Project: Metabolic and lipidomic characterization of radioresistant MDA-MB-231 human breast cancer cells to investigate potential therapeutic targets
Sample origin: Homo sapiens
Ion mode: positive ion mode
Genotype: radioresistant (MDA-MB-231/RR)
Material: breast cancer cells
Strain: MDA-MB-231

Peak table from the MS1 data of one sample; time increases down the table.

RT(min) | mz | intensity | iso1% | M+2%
0.01 | 646.8 | 1.6e4 | - | -
0.01 | 647.4 | 1.6e4 | - | -
0.01 | 1130.0 | 1.5e4 | - | -
0.01 | 847.8 | 1.5e4 | - | -
0.01 | 1168.6 | 2.5e4 | - | -
0.01 | 532.4 | 2.5e4 | - | -
0.01 | 783.2 | 2.0e4 | - | -
0.01 | 657.6 | 1.6e4 | - | -
0.01 | 927.6 | 1.2e4 | - | -
0.02 | 642.2 | 1.7e4 | - | -
0.02 | 840.4 | 1.6e4 | - | -
0.02 | 910.5 | 1.5e4 | - | -
0.02 | 1058.0 | 1.5e4 | - | -
0.02 | 864.4 | 1.4e4 | - | -
0.02 | 1169.9 | 1.2e4 | - | -
0.02 | 1072.8 | 1.2e4 | - | -
0.02 | 730.3 | 2.0e4 | - | -
0.02 | 1015.0 | 1.7e4 | - | -
0.02 | 828.7 | 1.7e4 | - | -
0.02 | 601.1 | 1.5e4 | - | -
0.02 | 705.4 | 1.4e4 | - | -
0.02 | 903.4 | 1.3e4 | - | -
0.02 | 1062.7 | 1.3e4 | - | -
0.02 | 775.5 | 2.4e4 | - | -
0.02 | 721.0 | 2.4e4 | - | -
0.02 | 633.1 | 1.9e4 | - | -
0.02 | 718.4 | 1.9e4 | - | -
0.02 | 564.0 | 1.6e4 | - | -
0.02 | 1007.7 | 1.6e4 | - | -
0.02 | 794.1 | 1.5e4 | - | -
0.02 | 522.1 | 1.5e4 | - | -
0.02 | 599.2 | 1.9e4 | - | -
0.02 | 1038.5 | 1.7e4 | - | -
0.02 | 984.4 | 1.7e4 | - | -
0.02 | 550.6 | 1.5e4 | - | -
0.03 | 687.7 | 2.3e4 | - | -
0.03 | 1008.5 | 1.9e4 | - | -
0.03 | 671.7 | 1.6e4 | - | -
0.03 | 920.3 | 1.6e4 | - | -
0.03 | 708.2 | 1.5e4 | - | -
0.03 | 684.4 | 1.4e4 | - | -
0.03 | 750.6 | 1.2e4 | - | -
0.03 | 1027.2 | 2.3e4 | - | -
0.03 | 790.8 | 1.9e4 | - | -
0.03 | 630.6 | 1.9e4 | - | -
0.03 | 686.4 | 1.7e4 | - | -
0.03 | 878.6 | 1.7e4 | - | -
0.03 | 692.2 | 1.7e4 | - | -
0.03 | 1086.3 | 1.6e4 | - | -
0.03 | 645.0 | 1.6e4 | - | -
0.03 | 1108.0 | 1.5e4 | - | -
0.03 | 1079.8 | 1.5e4 | - | -
0.03 | 1091.8 | 1.4e4 | - | -
0.03 | 616.9 | 2.4e4 | 61 | -
0.03 | 747.5 | 2.3e4 | 75 | -
0.03 | 778.4 | 2.1e4 | - | -
0.03 | 814.1 | 2.0e4 | - | -
0.03 | 836.6 | 2.0e4 | - | -
0.03 | 1039.0 | 1.9e4 | - | -
0.03 | 910.2 | 1.8e4 | - | -
0.03 | 769.3 | 1.8e4 | - | -
0.03 | 1145.0 | 1.8e4 | - | -
0.03 | 654.4 | 1.8e4 | - | -
0.03 | 521.3 | 1.7e4 | - | -
0.03 | 598.6 | 1.6e4 | - | -
0.03 | 752.4 | 1.5e4 | - | -
0.03 | 794.9 | 1.5e4 | - | -
0.03 | 773.8 | 1.5e4 | - | -
0.03 | 1170.7 | 1.4e4 | - | -
0.03 | 742.4 | 2.2e4 | - | -
0.03 | 829.5 | 2.0e4 | - | -
0.03 | 842.8 | 1.8e4 | - | -
0.03 | 1031.9 | 1.7e4 | - | -
0.03 | 918.0 | 1.5e4 | - | -
0.03 | 919.8 | 1.3e4 | - | -
0.03 | 1042.0 | 2.4e4 | - | -
0.03 | 595.5 | 2.0e4 | - | -
0.03 | 504.6 | 1.7e4 | - | -
0.03 | 829.0 | 1.6e4 | - | -
0.03 | 987.6 | 1.6e4 | - | -
0.03 | 1046.4 | 1.5e4 | - | -
0.03 | 734.1 | 1.5e4 | - | -
0.03 | 850.3 | 1.5e4 | - | -
0.03 | 1058.5 | 1.4e4 | - | -
0.04 | 808.9 | 2.3e4 | - | -
0.04 | 1042.3 | 2.2e4 | - | -
0.04 | 848.9 | 2.2e4 | - | -
0.04 | 809.5 | 2.1e4 | - | -
0.04 | 624.1 | 1.9e4 | - | -
0.04 | 775.7 | 1.9e4 | - | -
0.04 | 749.0 | 1.7e4 | - | -
0.04 | 959.8 | 1.6e4 | - | -
0.04 | 647.0 | 1.5e4 | - | -
0.04 | 1104.9 | 1.4e4 | - | -
0.04 | 551.0 | 1.3e4 | - | -
0.04 | 830.4 | 2.3e4 | - | -
0.04 | 824.0 | 2.0e4 | - | -
0.04 | 484.9 | 2.0e4 | - | -
0.04 | 1019.9 | 1.9e4 | - | -
0.04 | 1015.7 | 1.9e4 | 79 | -
0.04 | 647.5 | 1.8e4 | - | -
0.04 | 813.8 | 1.8e4 | - | -
0.04 | 719.4 | 1.7e4 | - | -
0.04 | 931.9 | 1.6e4 | - | -
0.04 | 777.6 | 1.6e4 | - | -
0.04 | 531.6 | 1.5e4 | - | -
0.04 | 745.3 | 1.4e4 | - | -
0.04 | 1052.9 | 1.4e4 | - | -
0.04 | 619.1 | 1.3e4 | - | -
0.04 | 535.2 | 1.3e4 | - | -
0.04 | 825.0 | 2.3e4 | - | -
0.04 | 1041.2 | 2.0e4 | - | -
0.04 | 673.2 | 1.7e4 | - | -
0.04 | 657.2 | 1.7e4 | - | -
0.04 | 1070.3 | 1.6e4 | - | -
0.04 | 839.0 | 1.6e4 | - | -
0.04 | 663.3 | 1.5e4 | - | -
0.04 | 1040.2 | 1.4e4 | - | -
0.04 | 702.0 | 1.2e4 | - | -
0.04 | 837.5 | 1.2e4 | - | -
0.04 | 625.0 | 2.6e4 | - | -
0.04 | 579.5 | 2.5e4 | - | -
0.04 | 826.2 | 2.2e4 | - | -
0.04 | 897.7 | 2.0e4 | - | -
0.04 | 770.5 | 2.0e4 | - | -
0.04 | 806.6 | 2.0e4 | - | -
0.04 | 537.1 | 1.9e4 | - | -
0.04 | 828.6 | 1.7e4 | - | -
0.04 | 461.8 | 1.7e4 | - | -
0.04 | 747.7 | 1.7e4 | - | -
0.04 | 830.2 | 1.7e4 | - | -
0.04 | 634.3 | 1.6e4 | - | -
0.04 | 839.5 | 1.6e4 | - | -
0.04 | 987.6 | 1.6e4 | - | -
0.04 | 1026.8 | 1.5e4 | - | -
0.04 | 562.7 | 1.5e4 | - | -
0.04 | 840.6 | 1.4e4 | - | -
0.04 | 984.1 | 1.2e4 | - | -
0.04 | 1078.4 | 1.2e4 | - | -
0.04 | 656.0 | 1.2e4 | - | -
0.04 | 1037.8 | 2.4e4 | - | -
0.04 | 778.8 | 2.0e4 | - | -
0.04 | 631.0 | 1.9e4 | - | -
0.04 | 823.5 | 1.9e4 | - | -
0.04 | 848.2 | 1.8e4 | - | -
0.04 | 831.5 | 1.8e4 | - | -
0.04 | 1057.7 | 1.7e4 | - | -
0.04 | 894.4 | 1.7e4 | - | -
0.04 | 1033.2 | 1.6e4 | - | -
0.04 | 812.8 | 1.6e4 | - | -
0.04 | 942.3 | 1.3e4 | - | -
0.04 | 663.0 | 1.3e4 | - | -
0.04 | 876.4 | 1.3e4 | - | -
0.05 | 640.4 | 2.6e4 | - | -
0.05 | 591.2 | 2.4e4 | - | -
0.05 | 705.5 | 2.3e4 | - | -
0.05 | 744.6 | 2.2e4 | - | -
0.05 | 614.8 | 2.1e4 | - | -
0.05 | 811.0 | 2.0e4 | - | -
0.05 | 1056.3 | 1.9e4 | - | -
0.05 | 1039.5 | 1.8e4 | - | -
0.05 | 1155.1 | 1.8e4 | - | -
0.05 | 1070.0 | 1.7e4 | - | -
0.05 | 943.6 | 1.5e4 | - | -
0.05 | 986.7 | 1.3e4 | - | -
0.05 | 758.0 | 2.4e4 | - | -
0.05 | 759.7 | 2.4e4 | - | -
0.05 | 718.1 | 1.9e4 | - | -
0.05 | 643.0 | 1.8e4 | - | -
0.05 | 1054.9 | 1.8e4 | - | -
0.05 | 480.9 | 1.6e4 | - | -
0.05 | 690.4 | 1.4e4 | - | -
0.05 | 919.4 | 1.4e4 | - | -
0.05 | 628.4 | 1.4e4 | - | -
0.05 | 793.5 | 1.3e4 | - | -
0.05 | 684.9 | 2.3e4 | - | -
0.05 | 782.3 | 1.8e4 | - | -
0.05 | 752.4 | 1.6e4 | - | -
0.05 | 821.3 | 2.2e4 | - | -
0.05 | 795.1 | 1.9e4 | - | -
0.05 | 750.6 | 1.4e4 | - | -
0.05 | 773.9 | 1.5e4 | - | -
0.05 | 975.5 | 1.4e4 | - | -
0.05 | 757.7 | 1.4e4 | - | -
0.06 | 735.5 | 1.7e4 | - | -
0.06 | 520.8 | 1.7e4 | - | -
0.06 | 838.4 | 1.6e4 | - | -
0.06 | 680.8 | 1.4e4 | - | -
0.06 | 983.1 | 1.3e4 | - | -
0.06 | 579.9 | 2.0e4 | - | -
0.06 | 685.3 | 1.9e4 | - | -
0.06 | 639.8 | 1.8e4 | - | -
0.06 | 794.6 | 1.8e4 | - | -
0.06 | 633.1 | 1.7e4 | - | -
0.06 | 683.8 | 1.6e4 | - | -
0.06 | 749.4 | 1.5e4 | - | -
0.06 | 522.2 | 1.4e4 | - | -
0.06 | 1020.4 | 1.4e4 | - | -
0.06 | 778.6 | 1.4e4 | - | -
0.06 | 1043.7 | 1.3e4 | - | -
